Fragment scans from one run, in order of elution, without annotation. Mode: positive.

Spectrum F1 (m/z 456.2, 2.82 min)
mz = [195.1, 211.9, 227.2, 228.9, 230.0, 341.0, 374.3, 412.0, 420.1, 426.5, 428.3, 433.8, 438.1, 439.1, 446.5, 447.3, 448.1, 450.1]
intensity = [110, 90, 77, 140, 474, 999, 127, 74, 72, 106, 75, 70, 292, 126, 139, 157, 108, 107]

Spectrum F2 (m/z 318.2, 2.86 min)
mz = [148.0, 186.8, 201.0, 213.0, 228.9, 258.4, 289.6, 290.9, 294.3, 294.9, 295.8, 296.8, 299.8, 301.0, 302.3, 308.5, 309.5, 312.4]
intensity = [200, 852, 999, 325, 182, 198, 349, 283, 366, 939, 246, 188, 710, 320, 193, 297, 345, 381]

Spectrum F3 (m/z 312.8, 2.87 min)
mz = [132.9, 149.0, 204.7, 253.9, 266.3, 277.0, 284.9, 289.7, 291.2, 294.1, 294.8, 300.6, 302.3, 303.3, 304.4, 305.5, 306.9, 307.6]
intensity = [172, 220, 455, 197, 192, 306, 232, 999, 226, 292, 865, 160, 268, 380, 464, 166, 492, 643]

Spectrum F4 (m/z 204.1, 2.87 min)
mz = [145.1, 158.0, 176.0, 180.8, 185.9, 192.4, 193.7, 194.8, 198.7, 203.7]
intensity = [22, 34, 311, 44, 26, 45, 999, 20, 343, 64]

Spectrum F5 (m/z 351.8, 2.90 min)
mz = [199.0, 226.9, 273.8, 281.8, 289.2, 290.1, 291.1, 308.4, 327.1, 328.0, 328.8, 333.3, 334.1, 336.4, 341.6, 342.8, 346.3, 348.7]
intensity = [97, 248, 111, 123, 123, 110, 406, 153, 230, 919, 999, 256, 252, 153, 193, 147, 165, 144]

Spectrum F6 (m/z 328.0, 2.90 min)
mz = [116.0, 193.0, 196.9, 210.4, 211.1, 213.0, 215.1, 229.2, 267.5, 291.4, 303.8, 304.7, 306.0, 306.8, 309.5, 316.3, 318.7, 322.4]
intensity = [223, 215, 436, 137, 257, 311, 500, 248, 168, 125, 169, 999, 150, 127, 136, 169, 348, 205]

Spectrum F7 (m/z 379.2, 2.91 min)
mz = [302.9, 334.2, 336.6, 348.3, 349.6, 351.2, 355.4, 356.6, 358.8, 360.8, 362.9, 363.9, 364.8, 368.5, 369.9, 370.8, 373.9, 377.6]
intensity = [191, 222, 314, 345, 172, 379, 186, 343, 297, 999, 221, 268, 253, 480, 905, 432, 490, 391]

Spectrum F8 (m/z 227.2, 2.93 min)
mz = [102.0, 164.0, 166.0, 166.9, 181.1, 182.1, 186.2, 190.7, 192.0, 198.9, 204.2, 208.9, 210.1, 212.9, 215.5, 216.7, 217.9, 221.3]
intensity = [42, 42, 80, 60, 85, 46, 52, 43, 206, 69, 80, 313, 999, 105, 64, 61, 111, 108]

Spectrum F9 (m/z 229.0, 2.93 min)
mz = [69.8, 85.9, 115.9, 150.9, 183.0, 192.7, 201.0, 205.8, 210.9, 214.5, 216.5, 217.3, 218.7, 219.6, 222.7, 223.5, 225.3, 228.7]
intensity = [82, 74, 999, 51, 94, 133, 139, 239, 279, 76, 53, 66, 128, 155, 55, 156, 75, 167]

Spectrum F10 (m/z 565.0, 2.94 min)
mz = [365.1, 366.9, 406.8, 409.0, 483.1, 490.2, 500.3, 520.1, 525.5, 526.7, 528.7, 529.6, 540.8, 545.7, 546.4, 547.2, 556.9, 560.8]
intensity = [999, 702, 366, 204, 138, 159, 167, 155, 141, 701, 775, 208, 266, 128, 275, 323, 150, 153]

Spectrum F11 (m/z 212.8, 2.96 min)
mz = [115.9, 124.0, 157.0, 166.1, 171.8, 176.9, 178.7, 183.0, 184.0, 184.8, 195.0, 195.9, 198.9, 200.9, 202.6, 203.6, 209.4, 212.5]
intensity = [205, 139, 151, 195, 152, 184, 135, 203, 174, 196, 599, 189, 336, 529, 554, 158, 260, 999]

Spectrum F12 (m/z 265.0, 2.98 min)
mz = [120.0, 144.7, 166.0, 174.9, 183.3, 183.9, 189.1, 192.0, 192.8, 218.9, 225.9, 236.6, 241.6, 246.8, 255.7, 258.5, 264.8]
intensity = [40, 22, 999, 25, 167, 113, 20, 25, 36, 49, 49, 27, 379, 108, 245, 21, 35]

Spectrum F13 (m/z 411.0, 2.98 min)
mz = [244.9, 248.9, 274.7, 292.7, 293.8, 304.1, 304.8, 334.7, 364.3, 365.0, 365.9, 372.6, 375.3, 382.2, 387.8, 392.3, 393.2, 404.6]
intensity = [280, 65, 64, 127, 60, 52, 261, 187, 106, 999, 35, 36, 35, 100, 112, 140, 69, 41]

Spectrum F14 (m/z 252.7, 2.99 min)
mz = [104.1, 119.9, 206.0, 207.9, 223.2, 223.9, 224.8, 228.8, 229.7, 234.2, 235.2, 240.9, 243.5, 247.0, 247.6, 249.0, 249.7, 252.9]
intensity = [739, 436, 591, 450, 522, 992, 999, 575, 739, 607, 970, 672, 380, 468, 973, 490, 768, 426]

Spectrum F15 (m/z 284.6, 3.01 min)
mz = [224.5, 232.6, 239.2, 253.2, 255.0, 255.8, 256.7, 260.5, 261.7, 262.9, 266.0, 266.9, 270.2, 273.9, 275.3, 276.4, 278.0, 279.0]
intensity = [151, 181, 124, 245, 138, 114, 183, 288, 906, 204, 249, 217, 180, 210, 999, 155, 133, 290]

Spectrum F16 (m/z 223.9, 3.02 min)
mz = [96.9, 124.8, 164.1, 168.0, 177.9, 192.0, 200.7, 205.7, 206.3, 214.0, 218.6, 223.8]
intensity = [46, 27, 21, 23, 22, 21, 187, 23, 33, 19, 877, 999]

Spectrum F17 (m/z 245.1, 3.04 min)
mz = [85.8, 132.0, 184.7, 186.0, 199.0, 202.9, 214.4, 215.2, 216.8, 221.6, 222.8, 227.0, 239.3, 244.8]
intensity = [710, 67, 79, 26, 84, 21, 36, 25, 59, 999, 74, 107, 365, 42]

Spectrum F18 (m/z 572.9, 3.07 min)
mz = [364.5, 365.1, 412.1, 424.5, 426.3, 438.8, 440.3, 454.8, 455.7, 466.1, 483.1, 484.2, 526.7, 528.1, 549.0, 553.8, 554.9, 564.4]
intensity = [82, 445, 150, 95, 134, 93, 120, 133, 123, 142, 100, 148, 999, 114, 88, 66, 378, 165]

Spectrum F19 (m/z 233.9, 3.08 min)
mz = [104.9, 160.8, 174.2, 177.8, 179.6, 192.6, 196.2, 199.4, 202.1, 205.3, 210.7, 211.5, 218.3, 219.5, 220.1, 221.3, 223.6, 233.8]
intensity = [735, 150, 205, 115, 368, 253, 168, 308, 115, 450, 317, 341, 661, 907, 190, 324, 127, 999]

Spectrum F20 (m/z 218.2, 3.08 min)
mz = [86.0, 157.9, 158.9, 175.0, 176.0, 176.8, 189.5, 190.4, 194.7, 199.9, 201.0, 201.8, 206.1, 212.5]
intensity = [22, 174, 62, 44, 24, 42, 24, 36, 161, 43, 999, 58, 130, 62]

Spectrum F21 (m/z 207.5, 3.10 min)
mz = [104.8, 110.9, 121.9, 122.9, 131.0, 148.0, 165.2, 178.9, 182.4, 184.7, 189.0, 190.0, 193.1, 195.7, 196.7, 202.7, 203.5, 204.8]
intensity = [67, 55, 91, 55, 44, 778, 63, 69, 61, 62, 252, 999, 41, 124, 94, 568, 40, 83]

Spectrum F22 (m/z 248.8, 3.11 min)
mz = [172.6, 176.8, 189.0, 190.5, 200.4, 202.6, 206.5, 218.9, 220.8, 225.6, 231.0, 232.2, 234.8, 238.4, 239.9, 242.8, 243.4, 248.7]
intensity = [78, 40, 364, 65, 38, 38, 45, 138, 53, 999, 159, 50, 39, 42, 90, 90, 212, 122]

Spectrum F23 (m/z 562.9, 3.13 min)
mz = [305.0, 346.8, 364.4, 365.1, 406.9, 416.6, 430.7, 444.2, 465.9, 507.3, 526.5, 527.5, 540.1, 543.5, 544.2, 547.2, 553.7, 554.8]
intensity = [33, 110, 70, 821, 354, 36, 31, 92, 30, 33, 999, 45, 30, 119, 164, 39, 41, 53]

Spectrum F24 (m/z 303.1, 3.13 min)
mz = [143.9, 158.0, 171.0, 171.8, 200.0, 234.9, 243.4, 244.0, 245.1, 257.0, 263.9, 274.9, 279.6, 281.8, 285.1, 288.0, 293.9, 302.8]
intensity = [268, 909, 47, 87, 59, 47, 87, 999, 40, 100, 202, 38, 88, 39, 81, 249, 65, 53]

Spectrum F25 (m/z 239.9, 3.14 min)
mz = [96.8, 110.2, 144.0, 161.8, 170.9, 194.3, 208.9, 216.8, 221.9, 225.0, 225.9, 227.2, 229.6, 232.0, 233.5, 234.3, 236.8, 239.6]
intensity = [99, 85, 100, 72, 159, 119, 111, 232, 320, 256, 162, 83, 999, 104, 206, 666, 81, 670]

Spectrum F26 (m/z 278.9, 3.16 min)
mz = [85.9, 119.9, 136.9, 148.9, 166.0, 204.6, 218.8, 233.0, 244.1, 246.7, 255.7, 260.5, 261.1, 267.0, 268.5, 269.6, 270.3, 273.0]
intensity = [537, 376, 70, 159, 666, 999, 116, 199, 68, 105, 462, 114, 227, 70, 157, 148, 118, 148]

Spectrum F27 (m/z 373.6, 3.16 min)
mz = [129.1, 146.9, 189.1, 199.1, 203.0, 227.0, 242.0, 243.5, 244.1, 283.9, 336.2, 343.8, 351.1, 354.8, 355.4, 356.4, 365.1, 368.3]
intensity = [380, 322, 273, 350, 491, 476, 976, 279, 999, 504, 279, 327, 791, 804, 713, 313, 500, 440]

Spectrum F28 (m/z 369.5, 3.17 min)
mz = [253.6, 287.4, 298.4, 308.6, 310.4, 313.5, 319.7, 337.9, 341.5, 345.3, 347.8, 348.5, 351.0, 358.0, 358.8, 359.8, 361.2, 369.2]
intensity = [439, 442, 321, 290, 441, 551, 477, 370, 518, 999, 387, 324, 682, 418, 450, 884, 290, 412]

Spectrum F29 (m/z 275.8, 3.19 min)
mz = [115.8, 215.0, 215.8, 218.3, 229.1, 230.1, 246.5, 247.7, 252.6, 253.6, 254.5, 257.2, 258.1, 260.2, 261.6, 266.8, 270.0, 275.8]
intensity = [736, 299, 263, 244, 275, 222, 664, 474, 999, 227, 207, 943, 739, 330, 333, 949, 478, 143]

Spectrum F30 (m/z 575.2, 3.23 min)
mz = [366.4, 367.2, 397.5, 409.1, 426.9, 428.1, 433.5, 441.0, 443.0, 498.6, 508.3, 528.8, 531.2, 546.2, 552.6, 556.2, 557.0, 572.5]
intensity = [144, 179, 107, 77, 119, 84, 76, 87, 74, 67, 64, 999, 67, 72, 70, 195, 185, 71]

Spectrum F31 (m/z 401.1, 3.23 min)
mz = [188.9, 245.0, 304.5, 328.7, 332.9, 334.8, 344.9, 357.2, 364.8, 376.7, 377.7, 378.8, 382.8, 384.0, 391.8, 395.4, 399.5, 400.8]
intensity = [59, 267, 60, 67, 64, 185, 60, 59, 999, 67, 72, 57, 125, 73, 173, 89, 73, 92]

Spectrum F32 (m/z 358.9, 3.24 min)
mz = [189.0, 198.7, 228.0, 242.3, 277.5, 299.7, 312.8, 330.2, 334.4, 335.7, 336.6, 340.5, 341.1, 345.4, 346.9, 349.7, 353.1, 355.7]
intensity = [353, 262, 328, 245, 200, 221, 204, 229, 214, 999, 335, 233, 391, 183, 198, 199, 210, 211]

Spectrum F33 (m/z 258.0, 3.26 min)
mz = [176.1, 201.4, 213.9, 229.7, 233.9, 234.8, 235.7, 239.6, 241.9, 244.4, 252.1, 254.2]
intensity = [23, 40, 31, 29, 288, 999, 29, 30, 38, 21, 54, 37]

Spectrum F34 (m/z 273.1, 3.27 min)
mz = [126.0, 128.0, 191.3, 192.0, 212.7, 227.0, 228.1, 230.5, 234.1, 244.8, 249.7, 254.4, 255.2, 257.7, 258.7, 263.5, 264.5, 267.3]
intensity = [36, 65, 38, 46, 64, 999, 71, 52, 39, 68, 324, 38, 131, 39, 36, 82, 29, 32]

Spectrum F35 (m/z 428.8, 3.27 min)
mz = [310.6, 311.7, 338.1, 368.0, 374.4, 381.9, 393.2, 400.4, 402.4, 404.9, 405.7, 408.9, 410.0, 410.7, 414.1, 418.7, 419.6, 420.2]
intensity = [101, 62, 63, 71, 72, 68, 105, 103, 70, 64, 154, 69, 501, 999, 91, 89, 86, 147]

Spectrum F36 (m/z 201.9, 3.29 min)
mz = [86.8, 104.9, 132.1, 141.9, 145.9, 157.2, 158.2, 160.0, 169.8, 174.1, 178.7, 184.0, 187.2, 188.3, 189.6, 191.7, 198.6, 202.0]
intensity = [277, 223, 291, 463, 444, 448, 527, 285, 224, 821, 233, 999, 420, 318, 570, 249, 682, 438]

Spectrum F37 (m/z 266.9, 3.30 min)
mz = [154.1, 208.3, 208.9, 209.8, 220.4, 235.5, 238.8, 239.4, 243.0, 243.7, 244.8, 245.7, 248.3, 249.3, 252.8, 258.4, 263.4, 266.9]
intensity = [109, 173, 308, 129, 230, 93, 165, 134, 235, 999, 288, 185, 216, 186, 100, 111, 130, 131]

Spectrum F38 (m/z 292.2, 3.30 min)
mz = [232.3, 233.0, 245.9, 260.3, 261.6, 263.2, 268.6, 269.8, 273.9, 274.7, 276.7, 277.6, 278.5, 280.3, 282.9, 283.7, 286.3, 292.6]
intensity = [52, 76, 52, 77, 80, 83, 999, 250, 80, 67, 94, 181, 63, 101, 180, 74, 175, 81]

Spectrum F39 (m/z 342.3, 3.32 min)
mz = [115.8, 224.6, 227.0, 229.0, 261.1, 283.4, 306.6, 311.5, 318.1, 318.8, 319.7, 324.0, 327.3, 332.6, 333.7, 334.7, 335.6, 336.3]
intensity = [429, 277, 553, 129, 161, 115, 124, 126, 270, 999, 418, 245, 140, 291, 166, 118, 142, 499]

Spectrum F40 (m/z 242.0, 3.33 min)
mz = [144.0, 164.7, 193.0, 201.6, 206.0, 213.5, 214.1, 219.0, 219.6, 223.7, 224.3, 226.6, 227.7, 231.8, 232.9, 235.6, 237.1, 238.8]
intensity = [224, 177, 165, 249, 300, 796, 218, 523, 288, 350, 153, 420, 273, 552, 999, 418, 208, 280]

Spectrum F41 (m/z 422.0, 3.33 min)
mz = [304.6, 317.8, 332.0, 349.2, 356.5, 363.3, 377.5, 383.9, 384.7, 386.8, 398.7, 399.9, 403.0, 403.8, 410.0, 412.5, 413.4, 414.2]
intensity = [438, 245, 169, 215, 191, 290, 311, 200, 355, 461, 999, 212, 654, 974, 177, 405, 245, 298]

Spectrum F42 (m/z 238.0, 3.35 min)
mz = [146.2, 191.9, 196.8, 200.3, 206.2, 209.6, 211.7, 214.8, 216.6, 220.2, 223.6, 224.3, 226.4, 228.7, 231.1, 232.6, 234.9, 237.6]
intensity = [35, 52, 86, 34, 41, 45, 42, 560, 32, 193, 196, 55, 208, 153, 136, 999, 104, 189]

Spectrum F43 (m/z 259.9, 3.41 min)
mz = [85.7, 147.0, 170.8, 214.4, 215.7, 217.3, 231.7, 232.3, 235.8, 236.7, 238.5, 241.9, 243.2, 244.3, 246.7, 250.7, 254.5, 255.7]
intensity = [70, 399, 79, 121, 131, 128, 160, 206, 176, 999, 102, 390, 169, 98, 186, 166, 203, 137]

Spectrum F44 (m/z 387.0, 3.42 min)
mz = [184.9, 203.0, 253.0, 255.7, 269.9, 297.3, 297.9, 305.8, 334.0, 357.2, 358.2, 364.6, 369.1, 370.7, 372.7, 377.6, 378.5, 381.4]
intensity = [144, 790, 316, 80, 79, 145, 999, 87, 77, 87, 154, 198, 423, 82, 110, 230, 110, 85]

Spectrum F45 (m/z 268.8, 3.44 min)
mz = [230.3, 231.1, 232.4, 237.0, 240.9, 245.6, 249.1, 250.2, 251.0, 254.2, 255.3, 258.4, 259.6, 260.4, 262.4, 263.6, 264.5, 268.9]
intensity = [126, 161, 128, 181, 154, 999, 132, 154, 315, 407, 136, 305, 419, 129, 198, 367, 243, 238]

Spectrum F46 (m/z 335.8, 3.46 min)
mz = [170.8, 192.0, 258.0, 260.6, 289.9, 300.0, 306.2, 311.4, 312.6, 314.5, 317.2, 318.0, 321.9, 323.9, 326.0, 326.9, 330.5, 332.4]
intensity = [183, 894, 168, 250, 155, 121, 163, 130, 999, 281, 340, 343, 224, 211, 380, 460, 167, 136]

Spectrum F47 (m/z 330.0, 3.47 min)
mz = [171.0, 185.0, 198.3, 199.0, 213.0, 249.2, 269.1, 297.8, 299.5, 301.6, 306.6, 311.0, 312.0, 317.4, 318.1, 321.2, 321.9, 324.2]
intensity = [128, 83, 57, 662, 999, 44, 46, 40, 104, 65, 392, 37, 143, 35, 42, 197, 57, 137]

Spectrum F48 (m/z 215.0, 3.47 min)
mz = [115.8, 141.0, 141.9, 155.0, 157.8, 158.8, 168.8, 182.9, 184.8, 196.9, 199.8, 200.8, 202.7, 204.4, 206.2, 209.7, 210.8, 214.9]
intensity = [560, 131, 256, 129, 437, 999, 146, 124, 156, 343, 116, 181, 202, 113, 112, 282, 353, 226]

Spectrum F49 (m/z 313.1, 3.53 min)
mz = [90.8, 148.9, 187.0, 204.6, 238.5, 268.3, 277.1, 278.2, 284.8, 289.0, 289.7, 291.0, 294.6, 295.4, 299.0, 304.3, 306.5, 307.4]
intensity = [83, 245, 69, 999, 96, 88, 169, 81, 177, 71, 628, 250, 592, 95, 87, 274, 100, 544]

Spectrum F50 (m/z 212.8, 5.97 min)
mz = [82.8, 94.8, 121.0, 125.7, 127.4, 129.0, 135.2, 143.1, 148.9, 156.9, 159.3, 167.1, 169.2, 176.9, 181.3, 185.0, 195.1, 211.0]
intensity = [277, 163, 185, 114, 129, 283, 143, 129, 187, 186, 323, 217, 155, 377, 134, 343, 999, 321]

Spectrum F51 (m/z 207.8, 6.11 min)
mz = [71.7, 119.0, 123.9, 129.7, 134.8, 135.5, 148.0, 151.9, 162.1, 165.4, 166.9, 176.0, 179.9, 184.6, 190.0, 191.1, 198.5, 204.3]
intensity = [33, 52, 33, 29, 999, 45, 304, 250, 33, 78, 50, 73, 192, 120, 228, 43, 96, 134]

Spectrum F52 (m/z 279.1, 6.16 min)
mz = [85.9, 120.0, 132.0, 148.9, 166.0, 204.7, 233.0, 255.7, 260.9]
intensity = [84, 785, 32, 144, 117, 999, 79, 20, 91]

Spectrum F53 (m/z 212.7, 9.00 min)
mz = [94.7, 108.8, 114.1, 120.9, 127.9, 128.7, 131.1, 141.0, 144.9, 163.0, 166.8, 174.9, 177.6, 181.0, 183.1, 194.9, 195.6, 201.2]
intensity = [208, 296, 198, 302, 617, 216, 179, 172, 174, 233, 210, 200, 524, 220, 220, 999, 300, 290]

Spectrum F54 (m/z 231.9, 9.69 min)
mz = [154.3, 159.9, 176.0, 185.9, 187.1, 191.2, 196.0, 198.9, 199.8, 204.2, 214.1, 216.1, 216.9, 218.2, 219.9, 222.3, 225.9, 229.1]
intensity = [290, 439, 940, 227, 189, 718, 574, 151, 227, 156, 999, 199, 181, 171, 791, 405, 410, 324]

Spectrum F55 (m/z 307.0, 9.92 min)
mz = [127.0, 137.0, 145.0, 149.1, 163.0, 166.1, 167.2, 195.0, 217.1, 243.3, 253.1, 261.1, 271.1, 275.1, 289.0, 290.7, 291.7, 297.9]
intensity = [67, 72, 54, 93, 74, 479, 253, 75, 65, 64, 57, 135, 582, 91, 999, 160, 63, 81]

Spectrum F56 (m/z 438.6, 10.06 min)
mz = [266.1, 267.1, 280.2, 292.2, 322.1, 378.2, 379.3, 392.9, 394.0, 403.1, 406.3, 407.2, 420.2, 421.2, 429.9]
intensity = [491, 53, 57, 79, 50, 242, 64, 67, 21, 61, 999, 209, 217, 147, 34]

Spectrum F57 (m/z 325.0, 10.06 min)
mz = [212.1, 233.3, 237.9, 244.0, 252.8, 256.5, 271.2, 278.9, 286.8, 289.1, 292.9, 307.0, 308.5, 310.3, 315.8, 316.6, 323.2, 325.1]
intensity = [88, 90, 69, 97, 130, 93, 354, 93, 280, 312, 126, 999, 105, 100, 134, 203, 67, 68]

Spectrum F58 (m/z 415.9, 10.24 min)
mz = [227.0, 251.9, 253.1, 285.0, 302.1, 361.4, 362.1, 371.8, 379.3, 380.1, 386.9, 388.2, 394.2, 397.2, 398.2, 406.3, 406.9, 407.8]
intensity = [451, 274, 259, 756, 225, 227, 279, 246, 433, 260, 262, 483, 520, 993, 999, 471, 705, 214]

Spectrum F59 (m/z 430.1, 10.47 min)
mz = [199.1, 203.2, 204.0, 226.9, 227.9, 298.0, 299.0, 322.9, 355.2, 388.7, 394.0, 398.1, 407.8, 410.9, 411.6, 412.3, 413.5, 421.2]
intensity = [145, 264, 253, 999, 263, 602, 542, 148, 202, 171, 141, 135, 222, 245, 380, 429, 476, 394]

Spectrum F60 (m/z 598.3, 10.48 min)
mz = [170.0, 187.0, 372.1, 437.1, 471.3, 483.2, 562.3, 566.4, 580.0, 581.2, 588.4, 589.1]
intensity = [92, 266, 999, 25, 31, 26, 24, 897, 84, 33, 47, 35]

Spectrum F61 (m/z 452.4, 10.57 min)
mz = [280.2, 281.2, 420.3, 421.3, 434.1, 442.9]
intensity = [388, 21, 999, 159, 32, 21]

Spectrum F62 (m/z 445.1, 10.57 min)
mz = [345.1, 347.1, 363.1, 365.3, 387.1, 407.1, 409.4, 426.3, 427.2, 435.7]
intensity = [21, 73, 163, 999, 24, 32, 30, 33, 137, 22]

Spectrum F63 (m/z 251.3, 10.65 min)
mz = [100.8, 140.9, 169.0, 176.7, 179.9, 181.0, 195.1, 205.2, 210.8, 214.8, 222.9, 224.1, 228.5, 229.8, 232.9, 236.1, 242.0, 242.9]
intensity = [116, 88, 69, 72, 61, 105, 72, 117, 236, 71, 999, 95, 408, 115, 581, 108, 98, 168]

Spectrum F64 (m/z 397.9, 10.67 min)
mz = [279.1, 279.9, 300.5, 303.4, 329.0, 347.4, 359.2, 361.1, 365.4, 366.3, 369.5, 374.5, 376.5, 379.0, 380.1, 388.3, 389.0, 395.8]
intensity = [106, 107, 100, 108, 96, 234, 93, 999, 980, 156, 293, 122, 133, 728, 317, 659, 191, 109]

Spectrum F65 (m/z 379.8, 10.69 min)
mz = [225.2, 231.1, 252.9, 254.8, 270.1, 277.1, 304.6, 320.5, 333.0, 343.2, 347.2, 348.2, 349.2, 361.2, 362.3, 370.2, 373.5, 374.3]
intensity = [115, 120, 134, 188, 126, 151, 104, 127, 113, 180, 878, 250, 143, 999, 470, 338, 212, 102]

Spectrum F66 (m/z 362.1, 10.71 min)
mz = [190.0, 210.7, 244.9, 268.5, 290.1, 298.3, 305.8, 310.2, 318.3, 322.2, 330.7, 333.9, 339.7, 344.1, 345.0, 352.7, 353.6, 361.9]
intensity = [323, 221, 168, 335, 230, 434, 296, 157, 163, 173, 254, 290, 412, 999, 601, 579, 170, 168]

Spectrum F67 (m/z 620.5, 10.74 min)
mz = [362.2, 363.3, 394.2, 488.9, 503.3, 504.3, 519.2, 521.3, 547.5, 562.3, 563.4, 575.6, 576.5, 577.4, 588.3, 589.4, 602.1]
intensity = [99, 43, 82, 25, 429, 103, 61, 63, 27, 999, 383, 24, 27, 35, 114, 44, 38]

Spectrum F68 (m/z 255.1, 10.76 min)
mz = [106.2, 111.0, 129.9, 137.1, 141.0, 142.8, 145.0, 158.9, 182.9, 184.9, 209.2, 211.0, 213.0, 215.0, 227.2, 237.2, 242.8, 246.8]
intensity = [95, 100, 198, 120, 190, 113, 91, 127, 105, 199, 208, 143, 131, 93, 380, 999, 248, 195]

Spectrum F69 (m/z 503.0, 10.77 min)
mz = [250.0, 366.8, 371.0, 379.8, 386.0, 390.3, 404.1, 405.1, 421.2, 423.6, 457.1, 459.2, 464.8, 467.2, 484.0, 485.0, 493.4, 494.4]
intensity = [586, 282, 260, 234, 271, 233, 440, 210, 491, 250, 251, 304, 327, 341, 349, 999, 424, 460]

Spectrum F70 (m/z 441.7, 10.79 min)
mz = [268.1, 310.8, 325.1, 361.0, 390.5, 395.1, 397.1, 398.0, 404.7, 405.3, 406.1, 409.1, 410.2, 423.0, 424.1, 425.4, 426.3, 432.5]
intensity = [94, 94, 102, 132, 123, 86, 130, 111, 141, 622, 76, 281, 289, 573, 163, 257, 999, 291]

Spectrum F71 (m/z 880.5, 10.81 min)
mz = [339.1, 427.5, 580.5, 652.3, 691.4, 729.9, 749.1, 766.0, 797.1, 819.8, 830.0, 835.3, 847.3, 848.3, 850.3, 861.0, 861.9, 862.5]
intensity = [229, 209, 267, 237, 217, 321, 449, 497, 249, 294, 253, 281, 385, 844, 254, 999, 561, 337]

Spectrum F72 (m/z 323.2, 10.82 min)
mz = [180.9, 193.0, 218.2, 225.2, 236.2, 241.1, 243.1, 248.8, 250.5, 251.1, 269.2, 287.0, 291.2, 295.0, 305.1, 305.9, 313.9, 322.9]
intensity = [73, 111, 78, 157, 72, 87, 71, 73, 87, 242, 179, 457, 68, 102, 999, 70, 149, 87]

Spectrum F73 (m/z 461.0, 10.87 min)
mz = [204.3, 251.1, 271.4, 295.0, 316.2, 379.2, 381.3, 386.0, 387.6, 404.1, 415.2, 425.1, 429.0, 442.1, 443.0, 444.9, 451.8, 452.4]
intensity = [91, 111, 100, 106, 103, 439, 705, 94, 233, 159, 97, 282, 169, 246, 581, 126, 999, 185]

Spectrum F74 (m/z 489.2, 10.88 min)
mz = [249.9, 365.5, 373.8, 409.2, 418.5, 430.4, 442.3, 444.9, 452.9, 454.3, 456.8, 457.4, 458.8, 460.4, 465.5, 470.8, 473.8, 477.5]
intensity = [764, 614, 285, 374, 274, 480, 273, 237, 251, 308, 489, 701, 318, 335, 310, 999, 256, 481]

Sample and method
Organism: Hyalidium penicilliforme
Acquired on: LTQ Advantage Max spectrometer
Study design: Cyanobacterial strains identified as Hyalidium penicilliforme were profiled by mass spectrometry, apparently for molecular networking.
Method: LTQ Advantage Max
Study: Cyanobacteria, Hyalidium penicilliforme
MassIVE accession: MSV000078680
